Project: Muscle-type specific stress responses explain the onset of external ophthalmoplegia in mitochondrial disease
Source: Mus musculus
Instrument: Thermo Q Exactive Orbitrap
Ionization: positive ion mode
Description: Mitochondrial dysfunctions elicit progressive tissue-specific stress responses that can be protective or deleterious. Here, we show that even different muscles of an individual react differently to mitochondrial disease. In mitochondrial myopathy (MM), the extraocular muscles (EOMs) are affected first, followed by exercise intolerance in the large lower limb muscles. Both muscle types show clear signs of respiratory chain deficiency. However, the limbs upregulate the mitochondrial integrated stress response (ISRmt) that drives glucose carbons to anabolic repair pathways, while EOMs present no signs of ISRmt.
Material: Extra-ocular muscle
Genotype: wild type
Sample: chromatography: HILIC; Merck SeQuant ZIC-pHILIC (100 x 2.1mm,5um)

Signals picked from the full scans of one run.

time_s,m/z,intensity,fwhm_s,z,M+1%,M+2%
739,136.048,1.3e5,23,-,-,-
739,142.942,1.2e5,15,-,-,-
739,168.938,1.1e5,21,-,-,-
739,128.993,1.1e5,13,-,-,-
739,314.902,9.2e4,28,-,-,-
740,274.936,9.1e5,39,-,-,-
740,332.868,8.6e5,25,-,-,-
740,129.957,7.7e5,43,-,-,-
740,358.918,5.4e5,33,-,-,-
740,130.958,4.6e5,42,-,-,-
740,169.980,1.4e5,29,-,-,-
740,297.921,1.3e5,28,-,-,-
740,325.915,1.3e5,25,-,-,-
740,173.078,1.2e5,46,-,-,-
740,371.017,9.2e4,12,-,-,-
740,157.083,9.1e4,39,-,-,-
741,59.061,2.0e6,16,-,-,-
741,208.938,5.0e5,36,-,-,-
741,388.957,1.4e5,16,-,-,-
741,236.922,1.4e5,32,-,-,-
741,209.973,1.2e5,39,-,-,-
741,694.846,1.1e5,35,-,-,-
741,118.090,1.1e5,19,-,-,-
741,172.133,9.1e4,53,-,-,-
742,323.011,9.8e5,12,1,8,-
742,344.993,1.7e5,12,-,-,-
742,128.961,1.3e5,33,-,-,-
742,128.992,1.2e5,20,-,-,-
744,152.057,2.7e5,12,-,-,-
744,140.068,2.6e5,29,-,-,-
744,275.914,1.8e5,34,-,-,-
744,225.034,1.5e5,13,-,-,-
745,252.928,1.5e6,34,-,-,-
745,244.079,1.3e6,14,1,11,-
745,402.882,7.7e5,30,-,-,-
745,178.059,6.8e5,53,-,-,-
745,464.883,5.5e5,30,-,-,-
745,309.017,4.9e5,14,-,-,-
745,104.008,4.4e5,46,-,-,-
745,430.011,3.2e5,12,-,-,-
